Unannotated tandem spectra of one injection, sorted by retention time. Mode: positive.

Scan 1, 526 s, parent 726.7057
726.7024 999
59.0632 146
709.6151 137
668.6117 136
370.3536 109
467.4080 83
495.4253 79
709.3430 60
369.3479 52
691.5565 42
668.3223 41
371.3550 37
691.6456 34
682.6042 34
668.2886 33
165.0910 27
685.4371 25
425.3311 20
685.4611 17
287.2283 16
614.4835 16
426.3227 13

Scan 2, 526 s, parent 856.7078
856.7117 999
184.0726 140
791.5491 46
761.4857 42
761.5201 30
821.6674 25
773.5449 22
195.0375 20
773.5172 18
715.6743 15
676.6420 15
601.5253 14
662.5328 13
658.6461 11
217.0162 9
715.6439 9
662.5837 8
599.4897 8
583.4314 8
521.2529 7
839.6503 7
821.6113 7

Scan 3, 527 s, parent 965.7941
965.7871 999
184.0725 134
685.5620 30
907.7382 19
729.5778 12
597.4969 11
905.5557 10
59.0623 9
659.5974 9
907.5109 8
185.0824 8
661.4799 7

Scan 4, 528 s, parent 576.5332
503.4450 999
447.3842 790
576.5303 757
149.0603 356
167.0713 185
107.0491 140
559.5027 75
163.1118 62
496.4039 43
219.1767 41
559.5468 35
205.1222 32
559.4911 20
387.3720 17
147.0816 15
141.1679 10
559.5143 10

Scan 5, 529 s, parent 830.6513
689.6406 999
195.0359 301
726.5409 39
184.0723 31
618.6184 18
59.0637 16
468.3716 16
152.9930 15
221.1519 14
770.6065 13
726.5513 13
184.0825 11

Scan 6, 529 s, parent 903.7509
903.7463 999
630.4789 107
576.5102 52
629.4794 50
606.4873 49
709.3652 39
575.4982 36
219.1727 31
886.7074 30
59.0639 23
605.4750 23
577.5237 20
868.7268 17
868.6969 15
703.5782 12
781.6363 12
605.4996 11
604.4834 10
708.3668 10
604.4533 9
604.5272 9
293.2252 9

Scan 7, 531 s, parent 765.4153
765.4119 999
707.3630 215
580.5398 123
691.3445 53
59.0640 21
707.3873 14
579.5179 11
308.2994 8

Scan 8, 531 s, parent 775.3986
775.3981 999
707.3611 458
715.4493 174
463.2130 21
445.2246 17
691.3579 15
727.0966 13
705.1245 13
691.3247 9
387.0913 9
708.2761 6
133.0873 5

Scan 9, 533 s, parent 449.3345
449.3312 999
59.0628 497
196.0412 335
195.0315 245
367.1789 244
195.0477 200
255.0978 153
388.9666 63
255.1377 51
116.9671 34

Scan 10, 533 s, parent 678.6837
678.6854 999
59.0632 118
369.3529 98
660.6556 69
580.5353 60
643.5609 48
620.6244 34
367.3343 32
661.5745 29
618.1454 16
354.3792 15
661.4351 12
278.2825 12
618.2068 12
266.2897 11
618.1840 8
379.3338 6
293.2986 6

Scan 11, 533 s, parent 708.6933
708.6946 999
59.0633 137
411.3448 73
519.4405 69
491.4041 61
632.6351 44
547.4739 23
437.3603 22
667.2241 20
493.4331 13
650.6409 13
463.3771 12
465.3973 8
690.6816 8
673.5818 7
409.3362 6
264.2724 6

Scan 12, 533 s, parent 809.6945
809.6916 999
749.6231 146
564.4618 123
749.5998 107
59.0624 59
592.5018 57
536.4240 56
563.4726 54
509.4224 53
792.6656 51
535.4374 49
184.0704 45
616.1826 45
727.5674 45
722.4562 41
741.5103 37
591.4979 37
647.5766 35
792.6187 34
496.4372 34
495.4366 34
614.9495 30

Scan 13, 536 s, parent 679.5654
672.6191 999
679.5744 698
369.3485 594
370.3491 117
367.3368 108
59.0630 95
662.6797 62
558.9100 57
147.1200 49
294.3059 42
644.5583 41
581.5238 39
370.3766 31
195.0386 23
581.5408 19

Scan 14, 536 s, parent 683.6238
578.5201 999
410.3333 720
384.3163 610
409.3277 427
383.3169 402
59.0635 270
665.6532 228
577.5170 215
550.4865 202
438.3651 155
412.3485 94
382.2992 88
265.2574 69
437.3571 64
579.5270 59
315.1894 56
681.4003 55
606.5692 51
411.3422 42
666.4612 40
666.5552 40
603.4432 34

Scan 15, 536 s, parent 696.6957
369.3500 999
696.6920 447
581.5388 312
293.2105 118
679.5571 105
311.2254 94
59.0635 62
633.6334 56
161.1308 35
243.2081 25
381.3174 24
661.5745 22
175.1480 21
579.5452 20
147.1180 19
579.5224 19
259.2413 17
679.5809 16
264.2679 16
217.1908 15
219.2095 14
149.1341 14

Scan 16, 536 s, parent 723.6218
723.6209 999
706.4985 229
59.0630 167
706.5279 80
705.5045 29
370.3467 27
335.2421 24
369.3407 23
580.3468 22
663.5356 19
608.5628 18
323.2299 17
264.2628 17
369.3526 11
495.2688 8
217.0124 8
454.2205 8

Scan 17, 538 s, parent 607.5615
607.5635 999
413.2664 227
267.2630 58
237.0864 31
413.0514 31
95.0865 30
549.3412 24
217.0258 22
195.0339 21
371.0564 19
81.0792 18
123.1163 6

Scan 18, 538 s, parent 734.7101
734.7079 999
437.3638 231
545.4541 151
573.4912 144
463.3744 136
517.4262 92
491.4008 85
717.6002 73
59.0642 67
519.4297 61
491.4325 59
658.6631 45
491.4202 43
674.6307 42
547.4677 35
439.3798 34
699.6790 24
184.0716 24
263.2359 21
493.4149 21
658.6251 18
652.5903 18

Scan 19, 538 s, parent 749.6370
749.6281 999
632.6348 292
650.6400 111
264.2695 73
59.0634 54
614.6160 23
433.3622 23
432.3552 22
282.2800 17
451.3652 15
432.3430 12
450.3552 9
689.5825 9
493.3807 8
602.6220 8
433.3423 8
252.2689 7
701.6066 6
641.5672 6

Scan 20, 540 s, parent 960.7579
960.7578 999
925.7265 329
599.5013 141
623.4987 72
625.5194 48
621.4807 36
645.4854 29
943.8033 20
672.6144 19
337.2695 15
309.2242 13
597.4908 12
900.5881 11
942.7736 9
313.1463 8
267.2119 7
925.8220 7
856.5720 7
942.6689 7
601.5041 7
285.2271 7
943.7350 7

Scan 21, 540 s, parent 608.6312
608.6298 999
590.6213 342
268.3000 297
340.3558 125
286.3103 73
591.6125 31
414.2772 22
591.5651 20
591.4861 11
59.0655 9
254.2833 7
591.3523 5
233.2478 5

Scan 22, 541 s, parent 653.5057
653.5065 999
635.6429 523
511.3747 230
348.2997 169
433.3648 135
265.2705 128
243.1344 83
266.2773 66
264.2705 62
616.6465 58
634.6214 49
568.4408 46
633.6224 39
280.3018 39
634.6502 36
617.6246 32
267.2792 32
569.4653 31
597.4482 28
235.1690 28
633.6496 26
275.2695 26

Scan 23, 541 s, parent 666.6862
666.6818 999
59.0632 156
648.6548 102
649.5349 52
649.6253 37
631.5624 35
369.3587 34
630.6524 20
298.3095 16
268.3046 15
311.2897 12
369.3431 11
649.6645 10
631.5334 10
264.2621 10
279.2874 9
278.2853 9
472.4999 9
263.1972 9
195.0327 7
648.6846 7
283.2644 7

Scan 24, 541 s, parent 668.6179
633.5779 999
668.6263 251
369.3372 143
339.2892 130
651.6035 54
59.0623 30
397.3834 28
367.3179 27
313.2725 24
395.3576 21
633.6411 18

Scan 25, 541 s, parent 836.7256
836.7286 999
801.6883 919
523.4769 324
672.6205 273
545.4545 267
716.4738 181
551.4890 180
563.4673 148
768.4328 145
573.4783 137
783.6797 129
521.4598 125
261.2161 113
732.5226 95
537.4516 90
537.4319 76
819.6126 75
547.4528 72
536.4404 71
562.4438 67
674.6361 57
801.7485 56

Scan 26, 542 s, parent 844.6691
844.6680 999
195.0363 663
827.7142 242
549.4850 74
786.6177 70
786.5934 56
116.9678 56
571.4835 36
545.4557 31
599.4945 31
632.6469 24
573.4781 22
184.0746 20
632.6210 19
261.2202 17
809.7018 15
599.5148 13
134.9789 12
237.0832 12
703.6749 11
785.5360 10
553.4326 8

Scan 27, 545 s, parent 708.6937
708.6945 999
549.4870 251
59.0632 124
435.3459 122
411.3461 85
409.3307 58
437.3619 54
575.5015 52
632.6304 37
463.3773 31
673.5955 31
603.5331 30
650.6443 21
521.4571 20
407.3166 16
691.5878 14
577.5186 11
264.2691 9
467.4062 7
491.4086 7
385.3463 6
465.3922 6

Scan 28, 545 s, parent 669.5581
369.3505 999
669.5593 942
301.2159 101
161.1344 41
367.3389 36
278.2870 35
147.1170 31
135.1173 30
243.2116 26
233.2247 25
381.2794 22
247.2373 21
189.1647 20
257.2247 20
175.1488 18
121.1011 17
283.2091 15
149.1339 14
301.2895 13
667.3896 13
368.1803 13
237.1665 12

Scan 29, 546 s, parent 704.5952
369.3506 999
669.5624 242
704.5922 213
301.2159 59
367.3341 49
147.1152 30
161.1332 27
243.2119 24
135.1167 18
175.1487 17
233.2274 15
257.2260 15
287.2736 15
259.2429 14
229.1943 13
247.2404 13
189.1617 12
273.2563 11
215.1803 11
217.1940 10

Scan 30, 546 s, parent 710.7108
710.7108 999
59.0630 187
652.6562 29
341.2080 29
342.2111 24
634.6453 9
675.6212 8
708.4266 7
323.1982 7
665.6667 6

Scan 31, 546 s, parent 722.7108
722.7097 999
59.0633 180
646.6451 57
664.6562 16
369.3514 16
425.3572 15
704.7005 15
561.4885 11
720.3918 9
278.2826 8
505.4247 7
628.6473 6
477.3972 6
451.2209 5

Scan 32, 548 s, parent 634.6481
634.6464 999
616.6351 245
266.2852 196
368.3885 107
284.2972 38
617.5065 25
59.0646 11
617.4293 10
266.2006 7
237.0753 6
632.6149 5
617.5450 5

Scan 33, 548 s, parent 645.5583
369.3507 999
645.5571 556
367.3354 94
277.2176 65
161.1327 35
257.2264 30
175.1463 28
147.1151 27
233.2247 22
149.1326 22
259.2401 20
287.2691 19
273.2602 18
451.2507 17
369.2666 15
285.2581 14
215.1762 14
363.3015 13
229.1962 13
247.2399 13
135.1172 12
205.1931 12

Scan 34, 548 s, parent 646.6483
646.6445 999
370.3549 201
264.2678 185
369.3510 131
278.2841 112
628.6398 83
252.2694 25
292.2981 23
282.2803 17
266.2840 16
296.2914 14
368.3357 13
367.3385 12
382.4088 10
161.1310 10
243.2111 9
244.2120 9
278.2253 9
175.1495 9
203.1753 8
287.2777 8
616.6475 8

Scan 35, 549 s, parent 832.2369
832.2379 999
355.0692 181
281.0496 84
520.4438 59
221.0835 48
429.0917 42
341.0181 38
519.4370 35
521.1329 33
503.1028 33
299.0583 31
415.0255 31
602.5217 30
638.1591 29
600.5046 24
577.1067 23
815.2020 23
656.1658 21
489.0550 14
649.5182 12
599.4926 12
59.0681 10

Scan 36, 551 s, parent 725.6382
725.6349 999
59.0631 245
649.6514 8
723.3038 8
195.0362 5

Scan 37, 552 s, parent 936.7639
936.7568 999
901.7245 492
575.5016 378
919.7360 75
645.4841 42
599.5031 40
309.2222 33
621.4849 28
601.5157 22
615.4922 21
619.5303 19
625.5183 16
291.2089 16
617.4582 16
591.5006 15
313.2753 15
639.4995 15
573.4818 14
637.4803 14
603.5306 13
597.4889 12
619.4687 12

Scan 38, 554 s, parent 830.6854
830.6868 999
599.5035 265
521.4545 195
519.4407 138
813.6569 85
601.5191 72
571.4727 55
575.4995 38
573.4896 31
795.6506 22
471.0590 19
688.5645 19
547.4839 19
195.0381 14
313.2735 14
531.4121 14
311.2561 14
533.4340 13
547.4594 12
770.3760 11
557.4077 10
627.5220 10

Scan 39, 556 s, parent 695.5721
580.5334 999
695.5751 795
369.3507 325
678.4951 53
327.2339 46
309.2367 35
579.5314 30
247.2465 25
175.1442 21
253.2531 20
147.1186 18
161.1340 17
259.2443 16
257.2238 13
151.1453 12
580.2799 11
233.2208 11
187.1532 11
625.5068 10

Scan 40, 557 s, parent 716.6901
716.6887 999
59.0635 570
699.6003 9
714.4150 7
714.3668 7

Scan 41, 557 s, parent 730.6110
369.3501 999
730.6094 178
695.5730 177
327.2281 33
135.1179 27
161.1326 25
147.1160 23
243.2084 22
215.1785 17
287.2765 17
367.3339 17
149.1320 16
229.1951 15
175.1469 15
259.2397 14
203.1784 14
273.2542 13
368.1819 13
189.1617 12
193.1938 11
662.3764 11
163.1486 10

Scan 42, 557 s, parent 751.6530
751.6518 999
59.0632 163
365.1540 123
383.1602 63
710.3745 36
734.5703 15
734.7004 15
683.6367 15
473.3428 12
717.2864 11
501.3917 10
369.3424 5
369.3614 5

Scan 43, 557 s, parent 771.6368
771.6302 999
711.5576 250
640.6259 159
681.6160 143
352.2178 125
431.2802 108
59.0629 91
706.4516 62
114.0904 26
360.3535 22
709.5599 22
689.5694 21
195.0368 20
753.5837 20
611.8657 18
610.8990 18
754.5546 15
736.5281 15
729.5814 15
352.2441 13
265.2803 12
370.2196 10

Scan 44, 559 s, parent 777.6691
777.6655 999
59.0635 111
660.6718 21
775.1824 11
687.5656 8
578.5250 6
521.3520 5
195.0360 5

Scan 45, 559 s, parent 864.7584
829.7252 999
864.7577 966
573.4855 501
551.5002 471
804.5530 192
811.7088 114
591.4921 106
261.2228 89
575.5009 75
590.4820 58
549.4803 57
550.4846 50
847.7309 49
577.5070 49
593.5043 42
567.4898 34
577.5268 32
313.2751 30
243.2093 30
317.2486 29
619.5283 26
563.4612 26

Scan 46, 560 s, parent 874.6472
680.6182 999
874.6467 878
217.0182 460
857.7454 103
195.0368 16
577.4910 15
689.6385 14
579.5318 13

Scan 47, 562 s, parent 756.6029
756.6068 999
696.5836 357
337.2426 138
355.2522 29
714.5957 27
721.5884 19
360.3523 17
688.5631 16
397.2906 15
184.0761 15
551.4995 15
694.5744 14
416.3088 12
636.5364 11
739.5980 10
635.5274 8
264.2667 7
525.4772 7
483.3788 7
687.5728 6
671.5874 5

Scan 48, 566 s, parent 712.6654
467.4072 999
495.4380 514
439.3761 417
369.3527 380
523.4787 254
453.3930 181
438.3478 139
343.2233 110
553.5114 105
59.0641 99
370.3629 85
481.4341 65
370.3471 64
495.4713 49
545.5628 35
215.1805 33
397.3795 30
343.2429 27
677.6002 19
551.5009 17

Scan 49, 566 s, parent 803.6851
803.6827 999
59.0630 117
785.7435 26
743.4536 21
743.4788 12
597.4842 11
663.5865 9
575.5052 8

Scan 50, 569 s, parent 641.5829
371.0533 999
195.0362 993
369.3521 982
389.0648 524
253.0902 289
565.0753 234
641.5836 215
583.0991 164
606.5479 81
329.0113 76
59.0630 71
116.9694 67
581.2560 66
447.1252 45
203.1840 39
313.2897 38
161.1368 37
477.2191 35
147.1144 33
624.3121 31
259.2392 26
273.2542 25

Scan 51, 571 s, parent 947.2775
947.2850 999
59.0624 68
663.4827 56
867.0337 41
911.8029 41
626.5026 37
717.5847 37
865.6587 35
253.0884 33
664.4843 31
929.8970 24
911.8754 24
893.5955 24

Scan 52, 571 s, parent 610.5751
337.3095 999
309.2776 984
610.5790 834
355.0656 350
266.9988 152
337.3693 85
593.5607 85
97.1011 57
149.0364 57
593.5492 57
221.0858 52
195.0374 49
71.0872 20
135.1177 13

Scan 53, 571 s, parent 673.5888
369.3513 999
673.5889 635
367.3341 135
305.2486 82
161.1335 36
553.1978 36
203.1802 35
189.1617 29
215.1772 25
205.1898 23
247.2443 21
147.1160 21
135.1183 19
137.1373 19
175.1488 19
261.2565 18
257.2277 17
219.2104 16
163.1493 16
243.2118 16
149.1315 15
201.1574 14

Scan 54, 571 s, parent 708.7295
369.3509 999
673.5881 509
367.3348 171
708.7298 97
305.2469 38
667.2368 32
161.1309 28
691.5963 23
243.2097 21
259.2443 20
59.0634 19
257.2266 17
149.1319 17
135.1158 17
147.1183 16
217.1933 16
215.1795 15
189.1608 14
233.2221 14
175.1471 11
690.6100 10
247.2396 10

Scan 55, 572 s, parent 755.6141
755.6093 999
59.0627 129
753.2737 18
195.0376 17
643.5195 16
60.0638 15
571.4688 12
439.3656 11
527.4064 9
369.3498 7

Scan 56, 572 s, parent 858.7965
549.4873 999
547.4705 924
195.0362 655
841.6934 458
575.5026 406
599.5008 134
196.0381 89
823.6809 67
585.4481 67
573.4739 63
793.5654 53
763.5029 51
116.9696 51
313.2750 47
571.4687 45
601.5173 44
613.4880 43
337.2724 35
561.4481 35
59.0628 31
587.4728 25
823.7277 25

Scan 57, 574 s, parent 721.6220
721.6229 999
59.0634 106
719.3068 9
451.2204 9

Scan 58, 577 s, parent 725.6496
725.6571 999
59.0632 114
707.6973 105
690.6496 86
643.5232 36
723.3412 30
665.6385 29
451.3644 24
441.4172 24
195.0364 20
440.4052 18
203.0683 16
667.2270 15
643.5483 14
531.2622 13
164.9905 11
69.0479 11
325.3239 10
531.2801 10
60.0634 7

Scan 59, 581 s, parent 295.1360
237.0822 999
195.0363 907
116.9683 553
134.9792 78
295.1357 35
152.9888 31
59.0627 23
114.9556 21
88.9361 11

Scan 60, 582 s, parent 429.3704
429.3700 999
165.0913 244
371.0512 168
329.0121 162
195.0326 150
205.1234 83
264.9148 70
116.9659 65
371.0910 59
235.0702 56
163.1108 55
191.1076 51
177.0912 49
308.9833 43
59.0639 40
219.1418 36
193.0568 34
175.1107 32
134.9808 28
195.0445 26
149.0925 22
57.0745 18

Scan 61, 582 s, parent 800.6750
800.6748 999
577.5156 517
527.4120 149
501.3940 117
795.6603 27
161.1315 25
412.0482 18
600.5032 13
411.0385 13
411.0582 13
798.1876 11
265.2465 8
798.1099 7
529.4318 7
518.4948 7
499.3868 7
217.0158 7
239.2317 6
599.4959 6
237.0838 6
798.0500 6

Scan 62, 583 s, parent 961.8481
650.5206 999
649.5163 472
944.7312 312
821.6599 162
59.0633 145
652.5400 105
944.7867 98
944.8145 88
648.5048 78
926.7661 78
616.5057 75
615.4932 74
647.5005 66
195.0382 62
651.5352 61
958.6240 59
901.6705 52
626.5252 52
926.8004 49
625.5132 48
431.3130 43
901.6292 37

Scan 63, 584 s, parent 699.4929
699.4890 999
601.5104 308
579.5345 239
595.1730 32
639.1641 30
657.1807 24
657.1542 23
522.1507 19
638.1580 18
639.1391 15
682.4926 12
639.1016 12
595.1387 9
253.2544 8
429.2367 7
664.6152 6
123.1183 5

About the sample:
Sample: run type: pooled QC; method: positive ion mode
Title: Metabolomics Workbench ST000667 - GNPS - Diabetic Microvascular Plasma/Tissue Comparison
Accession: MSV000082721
